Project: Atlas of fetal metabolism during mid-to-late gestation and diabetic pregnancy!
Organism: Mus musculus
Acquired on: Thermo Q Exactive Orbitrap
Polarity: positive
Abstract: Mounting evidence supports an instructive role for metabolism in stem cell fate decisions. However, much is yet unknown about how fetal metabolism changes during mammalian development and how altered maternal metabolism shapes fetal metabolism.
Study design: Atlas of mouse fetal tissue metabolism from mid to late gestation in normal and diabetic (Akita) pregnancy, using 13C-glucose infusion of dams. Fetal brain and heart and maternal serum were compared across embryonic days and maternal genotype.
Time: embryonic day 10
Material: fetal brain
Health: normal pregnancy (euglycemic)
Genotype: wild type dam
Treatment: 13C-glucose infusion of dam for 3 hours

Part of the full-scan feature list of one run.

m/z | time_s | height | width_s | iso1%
382.7941 | 1134 | 1.9e5 | 20 | -
338.8044 | 1134 | 1.4e5 | 26 | -
300.8101 | 1134 | 1.2e5 | 23 | -
606.7502 | 1134 | 1.1e5 | 23 | -
612.7582 | 1134 | 1.1e5 | 23 | 13
232.8407 | 1134 | 1.1e5 | 23 | -
338.8303 | 1134 | 1.1e5 | 23 | -
160.8774 | 1134 | 1.0e5 | 20 | -
506.7944 | 1134 | 9.9e4 | 20 | -
324.8541 | 1134 | 9.6e4 | 26 | -
238.8745 | 1134 | 9.5e4 | 26 | -
140.9170 | 1134 | 9.4e4 | 30 | -
422.8123 | 1134 | 9.3e4 | 23 | -
79.9900 | 1134 | 9.1e4 | 33 | -
528.7762 | 1134 | 9.0e4 | 23 | -
160.9077 | 1134 | 8.1e4 | 26 | -
628.7320 | 1134 | 7.9e4 | 23 | -
368.8181 | 1134 | 7.3e4 | 23 | -
243.9795 | 1134 | 7.2e4 | 65 | -
460.7681 | 1134 | 7.1e4 | 23 | -
404.7759 | 1134 | 6.9e4 | 20 | -
466.7761 | 1134 | 6.6e4 | 20 | -
144.8799 | 1134 | 6.5e4 | 20 | -
430.8180 | 1134 | 6.3e4 | 23 | -
277.0936 | 1134 | 6.1e4 | 86 | -
674.7577 | 1134 | 6.0e4 | 23 | -
222.9008 | 1134 | 5.9e4 | 23 | -
446.7919 | 1134 | 5.9e4 | 23 | -
160.9063 | 1134 | 5.8e4 | 23 | -
376.7859 | 1134 | 5.8e4 | 23 | -
180.8707 | 1134 | 5.4e4 | 26 | -
712.7139 | 1134 | 5.2e4 | 26 | -
314.7859 | 1134 | 5.2e4 | 23 | -
384.7919 | 1134 | 5.1e4 | 23 | -
160.8467 | 1134 | 5.1e4 | 20 | -
398.7681 | 1134 | 5.0e4 | 23 | -
340.8025 | 1134 | 4.9e4 | 20 | -
522.7685 | 1134 | 4.5e4 | 23 | -
544.7502 | 1134 | 4.4e4 | 23 | -
354.7781 | 1134 | 4.4e4 | 20 | -
340.8281 | 1134 | 4.3e4 | 20 | -
198.9221 | 1134 | 4.2e4 | 72 | -
232.0393 | 1134 | 4.0e4 | 79 | -
160.9143 | 1134 | 3.7e4 | 20 | -
438.7861 | 1134 | 3.7e4 | 16 | -
160.9284 | 1134 | 3.6e4 | 16 | -
234.8389 | 1134 | 3.5e4 | 23 | -
644.7058 | 1134 | 3.5e4 | 26 | -
144.9146 | 1134 | 3.3e4 | 23 | -
424.8102 | 1134 | 3.3e4 | 20 | -
728.6876 | 1134 | 3.2e4 | 40 | -
488.7583 | 1134 | 3.1e4 | 20 | -
160.9553 | 1134 | 3.0e4 | 20 | -
202.9169 | 1134 | 2.8e4 | 30 | -
482.7500 | 1134 | 2.7e4 | 16 | -
462.7659 | 1134 | 2.6e4 | 23 | -
78.9482 | 1134 | 2.5e4 | 33 | -
420.7498 | 1134 | 2.4e4 | 20 | -
200.8607 | 1134 | 2.3e4 | 13 | -
200.9027 | 1134 | 2.3e4 | 23 | -
160.8898 | 1134 | 2.2e4 | 20 | -
421.1713 | 1134 | 2.2e4 | 79 | -
286.8345 | 1134 | 2.2e4 | 20 | -
524.7663 | 1134 | 2.2e4 | 16 | -
714.7123 | 1134 | 2.1e4 | 26 | -
624.7213 | 1134 | 2.1e4 | 16 | -
546.7479 | 1134 | 2.0e4 | 16 | -
896.6517 | 1134 | 2.0e4 | 30 | -
706.7035 | 1134 | 2.0e4 | 20 | -
136.9458 | 1134 | 2.0e4 | 40 | -
160.9117 | 1134 | 2.0e4 | 20 | -
178.9023 | 1134 | 1.8e4 | 37 | -
460.7411 | 1134 | 1.7e4 | 20 | -
452.8000 | 1134 | 1.6e4 | 20 | -
400.7658 | 1134 | 1.5e4 | 20 | -
692.7297 | 1134 | 1.4e4 | 13 | -
351.0975 | 1134 | 1.3e4 | 23 | -
302.8081 | 1134 | 1.3e4 | 23 | -
746.7143 | 1134 | 1.3e4 | 33 | -
98.9259 | 1134 | 1.2e4 | 26 | -
200.9207 | 1134 | 1.2e4 | 36 | -
814.6671 | 1134 | 1.1e4 | 23 | -
288.0054 | 1138 | 6.7e4 | 72 | -
278.8284 | 1138 | 6.1e4 | 23 | -
272.0316 | 1138 | 4.1e4 | 46 | -
160.8863 | 1138 | 3.9e4 | 20 | -
160.9097 | 1138 | 3.2e4 | 26 | -
94.9398 | 1138 | 2.5e4 | 26 | -
222.9163 | 1138 | 2.4e4 | 33 | -
240.8726 | 1138 | 2.1e4 | 20 | -
750.6689 | 1138 | 2.0e4 | 26 | -
316.7839 | 1138 | 1.7e4 | 16 | -
730.6857 | 1138 | 1.5e4 | 33 | -
834.6498 | 1138 | 1.4e4 | 20 | -
176.8661 | 1141 | 1.9e4 | 20 | -
212.0821 | 1144 | 2.4e4 | 24 | -
290.0032 | 1144 | 1.1e4 | 59 | -
94.9203 | 1148 | 1.3e4 | 23 | -
137.9833 | 1148 | 1.2e4 | 24 | -
251.0533 | 1151 | 9.1e4 | 82 | -
